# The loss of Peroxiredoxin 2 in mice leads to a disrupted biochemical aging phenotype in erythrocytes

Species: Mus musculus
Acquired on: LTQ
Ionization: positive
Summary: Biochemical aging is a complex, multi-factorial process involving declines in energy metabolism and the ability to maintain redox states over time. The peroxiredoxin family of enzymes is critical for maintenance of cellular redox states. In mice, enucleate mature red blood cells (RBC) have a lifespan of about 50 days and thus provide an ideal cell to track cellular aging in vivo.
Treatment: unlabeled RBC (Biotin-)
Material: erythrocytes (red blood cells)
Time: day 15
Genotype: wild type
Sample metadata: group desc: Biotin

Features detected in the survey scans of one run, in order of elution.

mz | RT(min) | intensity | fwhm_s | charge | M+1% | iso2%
308.2 | 5.16 | 2.2e4 | 9 | - | - | -
818.6 | 5.16 | 2.2e4 | 5 | - | - | -
624.3 | 5.16 | 2.1e4 | 6 | - | - | -
711.6 | 5.16 | 2.0e4 | 5 | - | - | -
634.5 | 5.16 | 1.6e4 | 5 | - | - | -
146.3 | 5.16 | 1.5e4 | 3 | - | - | -
720.3 | 5.16 | 1.4e4 | 3 | - | - | -
541.6 | 5.16 | 8.2e4 | 3 | - | - | -
319.3 | 5.16 | 7.9e4 | 2 | - | - | -
329.2 | 5.16 | 7.3e4 | 3 | - | - | -
695.3 | 5.16 | 7.0e4 | 2 | 1 | 53 | -
243.2 | 5.16 | 6.5e4 | 2 | - | - | -
320.2 | 5.16 | 6.2e4 | 2 | - | - | -
504.2 | 5.16 | 5.4e4 | 3 | - | - | -
676.7 | 5.16 | 5.3e4 | 3 | - | - | -
479.1 | 5.16 | 5.2e4 | 3 | - | - | -
275.1 | 5.16 | 5.2e4 | 2 | - | - | -
669.0 | 5.16 | 4.9e4 | 3 | - | - | -
270.2 | 5.16 | 4.4e4 | 5 | - | - | -
663.6 | 5.16 | 3.9e4 | 6 | - | - | -
616.4 | 5.16 | 3.6e4 | 2 | - | - | -
528.5 | 5.16 | 3.3e4 | 2 | - | - | -
242.3 | 5.16 | 3.3e4 | 3 | - | - | -
381.3 | 5.16 | 3.2e4 | 4 | - | - | -
617.3 | 5.16 | 2.8e4 | 2 | - | - | -
540.1 | 5.16 | 2.6e4 | 5 | - | - | -
589.3 | 5.16 | 2.3e4 | 3 | - | - | -
625.4 | 5.16 | 1.7e4 | 4 | - | - | -
754.5 | 5.17 | 7.3e4 | 2 | - | - | -
784.5 | 5.17 | 6.8e4 | 4 | 1 | 80 | -
454.3 | 5.17 | 2.9e4 | 3 | - | - | -
612.2 | 5.17 | 2.6e4 | 5 | - | - | -
540.9 | 5.17 | 2.4e4 | 4 | - | - | -
250.1 | 5.17 | 1.3e4 | 2 | - | - | -
398.2 | 5.18 | 9.6e4 | 2 | - | - | -
744.3 | 5.18 | 7.3e4 | 2 | - | - | -
351.4 | 5.18 | 4.6e4 | 1 | - | - | -
825.6 | 5.18 | 4.3e4 | 2 | - | - | -
350.5 | 5.18 | 4.1e4 | 4 | - | - | -
843.5 | 5.18 | 1.5e4 | 5 | - | - | -
805.6 | 5.18 | 8.2e4 | 1 | - | - | -
410.3 | 5.18 | 7.5e4 | 3 | - | - | -
472.3 | 5.18 | 5.3e4 | 3 | - | - | -
809.2 | 5.18 | 5.0e4 | 2 | - | - | -
840.7 | 5.18 | 3.0e4 | 3 | - | - | -
879.6 | 5.18 | 2.3e4 | 2 | - | - | -
759.7 | 5.18 | 2.2e4 | 3 | - | - | -
615.6 | 5.18 | 2.2e4 | 8 | - | - | -
675.0 | 5.18 | 1.6e4 | 3 | - | - | -
245.3 | 5.19 | 7.2e4 | 10 | - | - | -
425.4 | 5.19 | 5.2e4 | 3 | - | - | -
457.2 | 5.19 | 4.7e4 | 3 | - | - | -
315.1 | 5.19 | 4.3e4 | 2 | - | - | -
507.9 | 5.19 | 2.2e4 | 2 | - | - | -
545.3 | 5.19 | 1.9e4 | 3 | - | - | -
652.6 | 5.19 | 1.9e4 | 4 | - | - | -
727.7 | 5.19 | 1.8e4 | 4 | - | - | -
991.1 | 5.20 | 9.2e4 | 1 | - | - | -
837.4 | 5.20 | 7.0e4 | 2 | 1 | 76 | -
762.8 | 5.20 | 6.7e4 | 2 | - | - | -
749.7 | 5.20 | 6.2e4 | 3 | - | - | -
755.5 | 5.20 | 5.9e4 | 3 | 1 | 39 | -
800.5 | 5.20 | 5.8e4 | 3 | - | - | -
463.8 | 5.20 | 5.5e4 | 1 | 1 | 49 | -
466.1 | 5.20 | 5.4e4 | 3 | - | - | -
685.6 | 5.20 | 3.1e4 | 2 | - | - | -
716.5 | 5.20 | 3.1e4 | 4 | - | - | -
821.3 | 5.20 | 3.0e4 | 2 | - | - | -
781.3 | 5.20 | 3.0e4 | 2 | - | - | -
578.0 | 5.20 | 2.9e4 | 2 | - | - | -
473.3 | 5.20 | 2.8e4 | 5 | - | - | -
753.0 | 5.20 | 2.6e4 | 3 | - | - | -
494.5 | 5.20 | 2.5e4 | 2 | - | - | -
644.8 | 5.20 | 9.0e4 | 2 | - | - | -
363.3 | 5.20 | 7.1e4 | 2 | - | - | -
456.0 | 5.20 | 6.9e4 | 2 | - | - | -
776.8 | 5.20 | 6.6e4 | 2 | - | - | -
467.2 | 5.20 | 5.7e4 | 3 | - | - | -
769.4 | 5.20 | 5.6e4 | 2 | 1 | 72 | -
677.6 | 5.20 | 4.7e4 | 4 | - | - | -
815.4 | 5.20 | 3.9e4 | 2 | - | - | -
232.1 | 5.20 | 3.6e4 | 2 | - | - | -
903.9 | 5.20 | 3.2e4 | 8 | - | - | -
665.2 | 5.20 | 2.8e4 | 2 | - | - | -
868.3 | 5.20 | 2.8e4 | 3 | - | - | -
656.0 | 5.20 | 2.7e4 | 3 | - | - | -
766.4 | 5.20 | 2.2e4 | 4 | - | - | -
725.0 | 5.20 | 2.0e4 | 2 | - | - | -
450.6 | 5.20 | 2.0e4 | 2 | - | - | -
698.1 | 5.20 | 2.0e4 | 3 | - | - | -
555.2 | 5.20 | 1.7e4 | 3 | - | - | -
581.5 | 5.20 | 1.7e4 | 3 | - | - | -
703.5 | 5.20 | 1.6e4 | 3 | - | - | -
162.1 | 5.20 | 1.5e4 | 2 | - | - | -
627.1 | 5.20 | 1.2e4 | 4 | - | - | -
768.5 | 5.21 | 6.6e4 | 3 | - | - | -
666.8 | 5.21 | 5.0e4 | 4 | - | - | -
848.5 | 5.21 | 2.9e4 | 3 | - | - | -
528.1 | 5.21 | 2.8e4 | 2 | - | - | -
276.2 | 5.22 | 9.2e4 | 1 | - | - | -
259.2 | 5.22 | 7.0e4 | 5 | - | - | -
235.3 | 5.22 | 6.1e4 | 2 | - | - | -
281.3 | 5.22 | 5.1e4 | 3 | - | - | -
679.6 | 5.22 | 4.3e4 | 2 | - | - | -
195.3 | 5.22 | 3.6e4 | 2 | - | - | -
182.2 | 5.22 | 3.0e4 | 7 | - | - | -
379.8 | 5.22 | 2.5e4 | 2 | - | - | -
237.2 | 5.22 | 2.3e4 | 8 | - | - | -
221.3 | 5.22 | 2.0e4 | 15 | - | - | -
738.4 | 5.22 | 1.3e4 | 4 | - | - | -
320.2 | 5.22 | 8.6e4 | 3 | - | - | -
275.4 | 5.22 | 4.9e4 | 2 | - | - | -
690.5 | 5.22 | 2.6e4 | 3 | - | - | -
228.1 | 5.22 | 2.3e4 | 2 | - | - | -
194.2 | 5.22 | 1.9e4 | 2 | - | - | -
580.7 | 5.22 | 1.3e4 | 4 | - | - | -
217.2 | 5.23 | 5.4e4 | 10 | - | - | -
480.0 | 5.23 | 4.0e4 | 3 | - | - | -
782.5 | 5.23 | 2.8e4 | 5 | - | - | -
496.5 | 5.23 | 2.1e4 | 7 | - | - | -
551.8 | 5.23 | 1.8e4 | 3 | - | - | -
366.4 | 5.24 | 8.7e4 | 4 | - | - | -
439.3 | 5.24 | 5.9e4 | 2 | - | - | -
714.3 | 5.24 | 4.9e4 | 2 | - | - | -
357.3 | 5.24 | 4.8e4 | 6 | - | - | -
241.3 | 5.24 | 4.2e4 | 4 | - | - | -
568.5 | 5.24 | 2.9e4 | 2 | - | - | -
193.2 | 5.24 | 1.9e4 | 4 | - | - | -
726.4 | 5.24 | 1.8e4 | 6 | - | - | -
265.2 | 5.24 | 5.6e4 | 2 | - | - | -
340.3 | 5.24 | 4.1e4 | 3 | - | - | -
242.3 | 5.24 | 3.6e4 | 3 | - | - | -
409.4 | 5.24 | 3.3e4 | 2 | - | - | -
719.7 | 5.24 | 2.9e4 | 3 | - | - | -
663.3 | 5.24 | 2.3e4 | 5 | - | - | -
570.4 | 5.24 | 2.1e4 | 4 | - | - | -
687.4 | 5.24 | 2.0e4 | 4 | - | - | -
635.3 | 5.24 | 1.9e4 | 4 | - | - | -
595.4 | 5.24 | 1.6e4 | 3 | - | - | -
119.0 | 5.24 | 1.1e4 | 4 | - | - | -
428.0 | 5.25 | 8.6e4 | 2 | - | - | -
413.3 | 5.25 | 8.5e4 | 6 | - | - | -
826.8 | 5.25 | 7.8e4 | 2 | - | - | -
826.2 | 5.25 | 7.8e4 | 3 | - | - | -
365.3 | 5.25 | 7.2e4 | 2 | - | - | -
407.5 | 5.25 | 7.0e4 | 11 | - | - | -
839.4 | 5.25 | 7.0e4 | 3 | - | - | -
213.2 | 5.25 | 6.7e4 | 5 | - | - | -
828.5 | 5.25 | 6.1e4 | 3 | - | - | -
807.3 | 5.25 | 6.0e4 | 4 | 1 | 80 | -
806.4 | 5.25 | 5.4e4 | 4 | - | - | -
809.4 | 5.25 | 4.8e4 | 4 | - | - | -
822.3 | 5.25 | 4.7e4 | 5 | 1 | 73 | -
524.3 | 5.25 | 4.4e4 | 3 | 1 | 38 | -
372.2 | 5.25 | 4.3e4 | 2 | - | - | -
837.4 | 5.25 | 4.2e4 | 3 | - | - | -
735.6 | 5.25 | 3.6e4 | 2 | - | - | -
787.1 | 5.25 | 3.3e4 | 4 | - | - | -
456.2 | 5.25 | 2.8e4 | 4 | - | - | -
786.5 | 5.25 | 2.7e4 | 2 | - | - | -
569.2 | 5.25 | 2.6e4 | 5 | - | - | -
155.1 | 5.25 | 2.5e4 | 19 | - | - | -
549.4 | 5.25 | 2.3e4 | 4 | - | - | -
462.3 | 5.25 | 2.3e4 | 10 | - | - | -
605.8 | 5.25 | 2.1e4 | 4 | - | - | -
689.5 | 5.25 | 2.0e4 | 4 | - | - | -
495.5 | 5.25 | 2.0e4 | 6 | - | - | -
832.6 | 5.26 | 5.9e4 | 4 | - | - | -
369.4 | 5.26 | 5.0e4 | 7 | - | - | -
796.6 | 5.26 | 3.2e4 | 6 | 1 | 44 | -
282.2 | 5.26 | 2.7e4 | 5 | - | - | -
802.7 | 5.26 | 2.7e4 | 4 | - | - | -
518.5 | 5.26 | 2.1e4 | 3 | - | - | -
266.3 | 5.26 | 1.9e4 | 6 | - | - | -
696.5 | 5.26 | 1.9e4 | 2 | - | - | -
817.8 | 5.26 | 1.8e4 | 3 | - | - | -
254.2 | 5.26 | 1.8e4 | 3 | - | - | -
656.7 | 5.26 | 1.4e4 | 3 | - | - | -
866.9 | 5.26 | 8.1e4 | 4 | - | - | -
833.8 | 5.26 | 6.4e4 | 2 | - | - | -
674.4 | 5.26 | 5.3e4 | 2 | 1 | 53 | -
239.2 | 5.26 | 4.8e4 | 6 | - | - | -
255.3 | 5.26 | 3.8e4 | 10 | - | - | -
840.0 | 5.26 | 3.6e4 | 4 | 1 | 40 | -
469.2 | 5.26 | 3.2e4 | 5 | - | - | -
334.2 | 5.26 | 2.9e4 | 9 | - | - | -
737.9 | 5.26 | 2.8e4 | 6 | - | - | -
600.4 | 5.26 | 2.3e4 | 3 | - | - | -
703.5 | 5.26 | 1.8e4 | 2 | - | - | -
861.9 | 5.27 | 7.7e4 | 3 | - | - | -
438.3 | 5.27 | 7.1e4 | 3 | - | - | -
163.2 | 5.27 | 6.1e4 | 2 | - | - | -
646.7 | 5.27 | 4.8e4 | 4 | 1 | 59 | -
572.3 | 5.27 | 3.4e4 | 3 | - | - | -
509.4 | 5.27 | 2.2e4 | 2 | - | - | -
693.5 | 5.27 | 1.8e4 | 2 | - | - | -
220.1 | 5.27 | 1.7e4 | 3 | - | - | -
876.7 | 5.27 | 1.3e4 | 2 | - | - | -
753.8 | 5.28 | 9.9e4 | 2 | - | - | -
856.4 | 5.28 | 9.3e4 | 5 | - | - | -
